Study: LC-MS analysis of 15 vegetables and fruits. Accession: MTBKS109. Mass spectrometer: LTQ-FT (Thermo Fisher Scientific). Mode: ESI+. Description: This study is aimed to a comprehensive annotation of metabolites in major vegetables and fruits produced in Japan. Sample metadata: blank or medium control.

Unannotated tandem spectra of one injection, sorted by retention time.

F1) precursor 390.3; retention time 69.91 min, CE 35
341.3 : 999; 345.3 : 47; 355.1 : 121; 358.5 : 66; 359.3 : 124; 372.2 : 95; 373.1 : 70

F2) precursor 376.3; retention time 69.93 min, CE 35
123.0 : 187; 137.1 : 105; 140.9 : 159; 155.0 : 62; 169.2 : 71; 182.9 : 95; 195.0 : 73; 223.0 : 80; 226.8 : 63; 246.4 : 102; 249.0 : 61; 269.2 : 80; 291.5 : 86; 299.1 : 109; 305.3 : 281; 308.4 : 88; 317.2 : 62; 318.3 : 83; 327.4 : 148; 330.3 : 68; 335.0 : 173; 340.7 : 338; 341.4 : 261; 348.2 : 296; 356.0 : 72; 358.2 : 905; 359.1 : 999; 366.8 : 111

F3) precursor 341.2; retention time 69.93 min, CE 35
293.0 : 38; 306.2 : 32; 307.1 : 33; 324.2 : 999; 325.1 : 53

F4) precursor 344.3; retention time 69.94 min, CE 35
326.2 : 999; 327.0 : 81

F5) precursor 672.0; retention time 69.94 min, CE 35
251.2 : 151; 254.5 : 198; 267.1 : 112; 299.3 : 412; 347.4 : 117; 379.3 : 253; 397.2 : 478; 399.7 : 248; 405.3 : 194; 415.1 : 762; 416.5 : 197; 419.3 : 253; 455.1 : 532; 513.1 : 141; 531.1 : 680; 542.9 : 210; 561.5 : 101; 610.2 : 204; 611.3 : 143; 626.1 : 967; 629.5 : 108; 630.6 : 226; 635.9 : 710; 638.4 : 135; 642.9 : 131; 653.2 : 999; 654.2 : 238; 654.8 : 199

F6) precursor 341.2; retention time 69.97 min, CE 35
307.2 : 38; 325.2 : 999

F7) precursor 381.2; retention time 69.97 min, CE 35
281.0 : 31; 293.1 : 36; 307.2 : 37; 308.4 : 463; 321.0 : 30; 323.1 : 32; 345.3 : 34; 353.4 : 48; 363.2 : 999

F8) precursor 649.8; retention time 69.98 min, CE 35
237.0 : 63; 277.1 : 82; 292.1 : 164; 309.3 : 145; 311.4 : 186; 323.5 : 74; 341.1 : 171; 383.6 : 636; 413.4 : 115; 432.8 : 86; 452.1 : 176; 459.1 : 81; 463.7 : 246; 489.3 : 115; 568.7 : 126; 585.8 : 77; 589.0 : 110; 591.3 : 72; 603.7 : 138; 611.8 : 142; 613.5 : 193; 614.1 : 69; 615.1 : 197; 628.0 : 99; 631.3 : 999; 631.9 : 85; 632.5 : 573; 649.8 : 138

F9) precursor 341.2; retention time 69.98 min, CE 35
248.1 : 41; 293.1 : 31; 300.8 : 48; 306.2 : 40; 324.3 : 999

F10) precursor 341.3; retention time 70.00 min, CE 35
307.3 : 38; 325.3 : 999

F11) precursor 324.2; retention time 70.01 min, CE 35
268.1 : 999

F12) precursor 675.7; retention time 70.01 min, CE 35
261.2 : 147; 310.1 : 139; 335.4 : 129; 346.6 : 185; 347.4 : 244; 353.9 : 127; 367.2 : 190; 377.3 : 281; 402.6 : 144; 419.9 : 107; 421.0 : 345; 483.3 : 130; 499.0 : 107; 504.1 : 174; 545.0 : 102; 569.5 : 300; 581.2 : 214; 610.2 : 159; 615.9 : 231; 633.9 : 141; 636.7 : 302; 639.3 : 133; 646.1 : 485; 657.0 : 999; 657.7 : 212; 658.4 : 280; 666.6 : 169; 675.5 : 151

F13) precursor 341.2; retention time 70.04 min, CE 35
307.2 : 36; 325.2 : 999

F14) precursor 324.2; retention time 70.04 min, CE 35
212.0 : 40; 268.1 : 999

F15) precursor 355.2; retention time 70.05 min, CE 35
313.2 : 48; 313.8 : 262; 319.2 : 47; 331.7 : 37; 337.2 : 999

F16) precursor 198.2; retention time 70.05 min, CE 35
66.9 : 138; 68.8 : 491; 70.8 : 112; 71.9 : 171; 78.9 : 259; 80.8 : 514; 82.8 : 999; 84.9 : 72; 85.9 : 214; 92.9 : 414; 94.9 : 461; 96.0 : 104; 96.9 : 778; 100.0 : 282; 106.9 : 632; 109.1 : 85; 110.9 : 268; 114.0 : 299; 121.0 : 495; 125.0 : 174; 128.0 : 293; 135.0 : 192; 138.0 : 92; 139.0 : 84; 142.1 : 88; 156.1 : 178; 163.1 : 177; 180.1 : 340

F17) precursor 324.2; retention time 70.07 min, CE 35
212.0 : 40; 268.1 : 999

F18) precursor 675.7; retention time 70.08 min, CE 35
312.0 : 107; 313.2 : 235; 354.5 : 498; 385.7 : 182; 393.6 : 149; 417.4 : 378; 455.3 : 235; 459.1 : 544; 499.8 : 433; 523.6 : 156; 539.3 : 421; 555.0 : 278; 564.8 : 239; 573.5 : 160; 593.1 : 107; 613.5 : 243; 629.3 : 214; 630.7 : 131; 631.6 : 149; 632.8 : 321; 635.0 : 175; 639.4 : 432; 640.3 : 999; 652.1 : 353; 657.2 : 645; 659.7 : 199; 667.5 : 707; 671.6 : 144

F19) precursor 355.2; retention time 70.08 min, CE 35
309.1 : 40; 313.8 : 368; 319.2 : 32; 331.6 : 43; 337.2 : 999

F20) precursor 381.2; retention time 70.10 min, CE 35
195.0 : 34; 293.2 : 87; 308.2 : 573; 321.1 : 38; 323.2 : 44; 353.3 : 62; 363.2 : 999; 364.3 : 94

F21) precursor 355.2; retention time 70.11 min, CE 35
313.8 : 314; 319.3 : 51; 331.8 : 48; 337.2 : 999

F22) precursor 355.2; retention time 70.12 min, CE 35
213.1 : 42; 245.3 : 49; 263.1 : 40; 297.1 : 36; 316.1 : 73; 321.3 : 113; 339.2 : 999

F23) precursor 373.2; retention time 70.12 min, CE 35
155.0 : 81; 157.1 : 34; 225.1 : 38; 239.2 : 32; 244.9 : 37; 253.1 : 38; 261.1 : 61; 265.3 : 36; 279.2 : 110; 281.2 : 92; 285.2 : 45; 299.3 : 39; 311.1 : 68; 313.1 : 43; 326.8 : 84; 327.9 : 32; 332.1 : 42; 337.2 : 208; 355.2 : 999; 356.2 : 83; 357.3 : 55

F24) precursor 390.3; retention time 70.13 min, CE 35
341.3 : 999; 355.2 : 163; 359.0 : 167; 372.3 : 95; 373.3 : 109

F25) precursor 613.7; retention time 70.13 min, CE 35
265.2 : 141; 278.0 : 139; 299.0 : 130; 305.3 : 330; 306.3 : 419; 307.2 : 999; 308.6 : 133; 309.3 : 136; 315.0 : 136; 349.5 : 287; 358.7 : 196; 397.3 : 150; 402.1 : 117; 455.3 : 310; 473.5 : 136; 483.2 : 143; 504.0 : 105; 506.1 : 162; 525.5 : 172; 550.0 : 266; 567.2 : 382; 578.1 : 417; 592.1 : 223; 593.4 : 478; 594.8 : 220; 595.7 : 248; 596.4 : 520; 604.5 : 110

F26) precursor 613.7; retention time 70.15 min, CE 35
179.0 : 80; 191.1 : 81; 224.2 : 118; 239.0 : 96; 265.3 : 115; 271.2 : 168; 305.3 : 121; 307.4 : 999; 308.2 : 128; 309.3 : 246; 350.8 : 156; 415.3 : 105; 419.3 : 107; 432.0 : 136; 455.6 : 194; 508.4 : 118; 511.4 : 74; 515.6 : 100; 527.1 : 140; 532.5 : 105; 551.4 : 154; 569.1 : 180; 578.0 : 301; 579.4 : 78; 595.5 : 134; 596.1 : 174; 597.1 : 789; 600.1 : 169

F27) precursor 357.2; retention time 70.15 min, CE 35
245.2 : 40; 315.7 : 62; 321.2 : 100; 339.2 : 999

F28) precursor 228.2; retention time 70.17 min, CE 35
94.9 : 53; 96.9 : 48; 108.9 : 47; 133.0 : 32; 151.0 : 37; 175.0 : 640; 186.9 : 136; 193.0 : 999; 210.2 : 467; 211.1 : 741

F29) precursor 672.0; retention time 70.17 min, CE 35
225.0 : 108; 267.1 : 123; 281.8 : 118; 294.7 : 137; 297.5 : 264; 319.3 : 225; 333.3 : 347; 365.1 : 225; 371.1 : 365; 403.2 : 238; 415.4 : 139; 458.3 : 149; 492.1 : 156; 503.0 : 101; 527.1 : 237; 539.4 : 300; 551.0 : 441; 555.3 : 105; 565.0 : 155; 567.1 : 237; 586.2 : 184; 626.5 : 308; 633.7 : 771; 637.1 : 501; 651.1 : 289; 653.4 : 483; 654.4 : 999; 657.5 : 512

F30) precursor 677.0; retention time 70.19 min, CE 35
271.2 : 321; 282.5 : 235; 323.2 : 293; 324.5 : 270; 336.7 : 733; 343.4 : 452; 391.2 : 452; 408.1 : 231; 412.0 : 999; 429.4 : 639; 463.1 : 256; 509.3 : 361; 516.2 : 301; 523.2 : 356; 545.5 : 241; 551.4 : 241; 565.9 : 337; 597.5 : 265; 617.3 : 988; 623.5 : 366; 625.3 : 882; 635.9 : 520; 638.9 : 591; 640.5 : 491; 641.3 : 613; 658.3 : 798; 659.5 : 960; 676.7 : 492

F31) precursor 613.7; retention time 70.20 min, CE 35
236.8 : 139; 275.1 : 116; 284.5 : 170; 306.5 : 164; 307.4 : 491; 308.9 : 401; 314.8 : 104; 350.3 : 123; 351.6 : 142; 357.0 : 157; 394.0 : 165; 406.4 : 167; 408.4 : 125; 456.2 : 125; 456.9 : 159; 513.7 : 218; 522.5 : 104; 531.9 : 200; 542.4 : 105; 568.4 : 459; 570.4 : 208; 571.3 : 143; 572.9 : 217; 579.4 : 107; 580.4 : 227; 585.7 : 121; 597.0 : 999; 600.0 : 317

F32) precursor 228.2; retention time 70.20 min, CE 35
94.9 : 47; 96.9 : 38; 109.0 : 32; 151.1 : 40; 175.1 : 526; 186.9 : 76; 193.1 : 999; 210.2 : 457; 211.1 : 629

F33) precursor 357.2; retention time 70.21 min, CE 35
245.3 : 38; 315.8 : 58; 321.1 : 110; 339.2 : 999

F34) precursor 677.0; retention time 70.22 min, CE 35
295.3 : 260; 352.6 : 749; 355.2 : 400; 394.5 : 227; 396.4 : 443; 413.3 : 463; 431.4 : 219; 446.1 : 195; 460.9 : 187; 465.3 : 476; 486.2 : 480; 533.1 : 271; 542.4 : 854; 571.2 : 746; 602.2 : 227; 603.6 : 551; 616.7 : 325; 630.6 : 433; 634.8 : 419; 635.8 : 999; 639.5 : 364; 640.5 : 195; 645.4 : 496; 651.6 : 659; 658.3 : 582; 659.4 : 998; 660.2 : 291; 661.9 : 184

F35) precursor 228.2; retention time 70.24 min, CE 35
94.9 : 49; 97.0 : 34; 108.9 : 38; 147.1 : 35; 151.0 : 40; 175.0 : 599; 193.1 : 999; 210.1 : 427; 211.0 : 742

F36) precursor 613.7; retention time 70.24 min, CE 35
207.6 : 120; 264.9 : 62; 307.5 : 488; 308.2 : 107; 309.6 : 147; 313.0 : 309; 340.1 : 95; 372.4 : 179; 381.1 : 166; 385.4 : 130; 411.3 : 104; 415.5 : 73; 424.2 : 127; 455.3 : 73; 470.9 : 117; 480.4 : 121; 484.5 : 162; 518.3 : 75; 519.7 : 132; 540.3 : 144; 551.0 : 102; 568.1 : 370; 575.0 : 112; 576.0 : 217; 579.7 : 90; 596.0 : 646; 597.0 : 999; 597.7 : 106

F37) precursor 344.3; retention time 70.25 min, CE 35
308.3 : 33; 326.2 : 999; 327.1 : 86

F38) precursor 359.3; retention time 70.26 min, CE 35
120.9 : 61; 251.1 : 89; 265.2 : 51; 317.9 : 34; 323.2 : 105; 341.2 : 999; 343.9 : 30

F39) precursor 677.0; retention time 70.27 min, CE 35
230.9 : 421; 291.3 : 520; 308.1 : 159; 313.3 : 321; 321.3 : 349; 352.9 : 441; 361.1 : 290; 383.0 : 201; 417.1 : 157; 417.8 : 709; 460.2 : 176; 515.1 : 145; 519.3 : 593; 521.1 : 149; 561.5 : 201; 564.3 : 362; 589.4 : 311; 597.4 : 737; 609.0 : 197; 612.5 : 596; 613.3 : 290; 617.5 : 376; 639.5 : 293; 640.6 : 459; 641.2 : 156; 647.6 : 657; 658.9 : 999; 676.6 : 537

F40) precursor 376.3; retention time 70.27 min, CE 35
141.1 : 78; 143.0 : 101; 159.9 : 75; 165.0 : 114; 191.0 : 89; 195.1 : 78; 213.0 : 98; 227.0 : 76; 242.3 : 76; 245.1 : 81; 258.0 : 101; 276.0 : 80; 281.4 : 235; 287.2 : 120; 292.9 : 101; 305.3 : 311; 313.1 : 154; 316.3 : 77; 317.3 : 99; 327.1 : 390; 331.1 : 200; 333.5 : 79; 334.7 : 547; 340.3 : 193; 341.3 : 643; 358.2 : 999; 359.1 : 443; 367.3 : 168

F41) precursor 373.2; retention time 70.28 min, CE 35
123.1 : 42; 141.0 : 43; 154.6 : 30; 161.0 : 44; 164.9 : 52; 196.9 : 33; 241.2 : 40; 257.0 : 37; 279.2 : 128; 311.0 : 43; 327.2 : 182; 328.1 : 55; 329.4 : 48; 331.2 : 114; 332.0 : 37; 337.2 : 158; 341.2 : 45; 349.9 : 43; 355.2 : 999; 356.3 : 79; 357.3 : 40; 364.1 : 148

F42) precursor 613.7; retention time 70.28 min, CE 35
240.9 : 184; 260.1 : 160; 281.1 : 130; 305.4 : 436; 306.4 : 476; 307.5 : 535; 308.7 : 251; 309.4 : 571; 313.3 : 148; 349.6 : 284; 396.8 : 264; 415.2 : 452; 417.1 : 122; 427.3 : 251; 447.4 : 262; 455.0 : 328; 467.1 : 129; 483.5 : 135; 509.9 : 126; 539.1 : 143; 552.2 : 175; 555.3 : 269; 567.3 : 747; 572.2 : 140; 581.7 : 328; 595.3 : 999; 596.0 : 295; 613.4 : 144

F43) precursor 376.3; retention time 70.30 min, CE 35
174.0 : 62; 181.0 : 62; 182.7 : 65; 206.5 : 68; 230.9 : 111; 236.3 : 54; 239.1 : 99; 259.4 : 68; 262.9 : 68; 286.1 : 97; 291.1 : 56; 293.0 : 171; 295.5 : 64; 301.1 : 77; 305.5 : 389; 308.4 : 113; 318.1 : 95; 321.0 : 109; 323.1 : 149; 327.1 : 201; 330.0 : 244; 334.8 : 447; 340.6 : 187; 341.3 : 440; 344.9 : 218; 349.1 : 68; 358.2 : 493; 359.1 : 999

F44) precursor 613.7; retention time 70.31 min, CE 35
267.2 : 175; 277.3 : 116; 305.2 : 137; 306.4 : 235; 307.4 : 331; 349.7 : 137; 352.8 : 167; 413.0 : 114; 415.0 : 234; 441.5 : 121; 454.8 : 183; 494.5 : 105; 505.4 : 103; 507.0 : 166; 513.1 : 124; 516.4 : 117; 519.5 : 130; 547.5 : 111; 549.9 : 282; 557.5 : 107; 567.4 : 114; 569.6 : 150; 583.7 : 241; 586.4 : 163; 589.2 : 135; 595.4 : 999; 596.3 : 597; 613.4 : 116

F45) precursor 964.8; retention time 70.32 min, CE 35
867.7 : 976; 893.3 : 499; 905.9 : 999; 965.0 : 448

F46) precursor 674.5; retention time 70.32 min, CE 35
277.4 : 130; 308.2 : 148; 311.8 : 160; 347.4 : 105; 367.5 : 180; 400.1 : 151; 419.1 : 208; 459.3 : 342; 460.3 : 479; 499.6 : 107; 517.4 : 147; 551.2 : 143; 559.9 : 143; 573.8 : 136; 577.8 : 183; 586.3 : 293; 587.5 : 140; 603.7 : 329; 615.5 : 572; 628.0 : 999; 629.0 : 188; 629.8 : 636; 637.8 : 294; 656.3 : 421; 657.5 : 288; 659.2 : 322; 662.5 : 99; 664.9 : 125

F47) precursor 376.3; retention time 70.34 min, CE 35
174.5 : 143; 182.9 : 91; 204.2 : 175; 215.9 : 80; 231.0 : 109; 236.0 : 104; 241.2 : 80; 256.2 : 88; 270.8 : 132; 276.2 : 129; 277.2 : 221; 293.1 : 119; 294.6 : 101; 299.3 : 193; 305.4 : 393; 308.4 : 429; 313.1 : 83; 327.3 : 487; 332.4 : 103; 334.4 : 231; 335.0 : 384; 340.1 : 236; 341.1 : 937; 345.1 : 129; 348.3 : 106; 356.0 : 88; 358.3 : 961; 359.2 : 999

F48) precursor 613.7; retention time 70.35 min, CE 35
205.2 : 107; 241.1 : 95; 273.2 : 82; 305.4 : 185; 307.4 : 407; 309.3 : 233; 317.1 : 98; 356.1 : 81; 397.1 : 240; 399.2 : 85; 411.0 : 90; 415.3 : 87; 430.4 : 158; 441.3 : 485; 455.0 : 386; 463.1 : 115; 473.5 : 87; 497.6 : 114; 513.7 : 81; 518.2 : 83; 523.5 : 248; 525.3 : 117; 553.5 : 90; 567.5 : 246; 579.3 : 101; 585.3 : 229; 595.4 : 999; 613.6 : 197

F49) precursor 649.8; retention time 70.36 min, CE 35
265.1 : 267; 299.2 : 293; 309.5 : 493; 347.2 : 336; 355.4 : 238; 383.5 : 329; 387.4 : 595; 399.6 : 218; 436.9 : 438; 463.3 : 359; 466.0 : 262; 501.3 : 282; 508.3 : 189; 519.9 : 534; 529.1 : 514; 533.2 : 178; 534.7 : 337; 558.7 : 735; 560.7 : 244; 562.5 : 222; 569.3 : 915; 575.5 : 307; 577.8 : 173; 582.8 : 163; 624.7 : 211; 631.1 : 669; 632.0 : 999; 647.3 : 332

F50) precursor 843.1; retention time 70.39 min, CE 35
339.3 : 151; 367.2 : 609; 392.0 : 124; 437.2 : 165; 597.0 : 298; 680.5 : 448; 688.8 : 124; 704.8 : 380; 741.9 : 902; 762.3 : 693; 799.2 : 294; 801.7 : 871; 805.8 : 574; 814.2 : 727; 824.5 : 999; 839.1 : 220; 842.9 : 929

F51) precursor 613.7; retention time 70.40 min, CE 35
195.0 : 213; 197.1 : 240; 223.0 : 130; 239.3 : 228; 250.9 : 262; 276.5 : 118; 306.2 : 581; 307.1 : 354; 309.1 : 255; 312.0 : 187; 346.1 : 128; 391.5 : 199; 397.2 : 291; 415.4 : 271; 439.0 : 127; 455.1 : 139; 467.4 : 216; 473.1 : 250; 539.3 : 119; 540.8 : 123; 552.7 : 132; 571.6 : 205; 577.1 : 174; 595.2 : 999; 596.2 : 454; 598.0 : 375; 602.2 : 129; 613.4 : 614
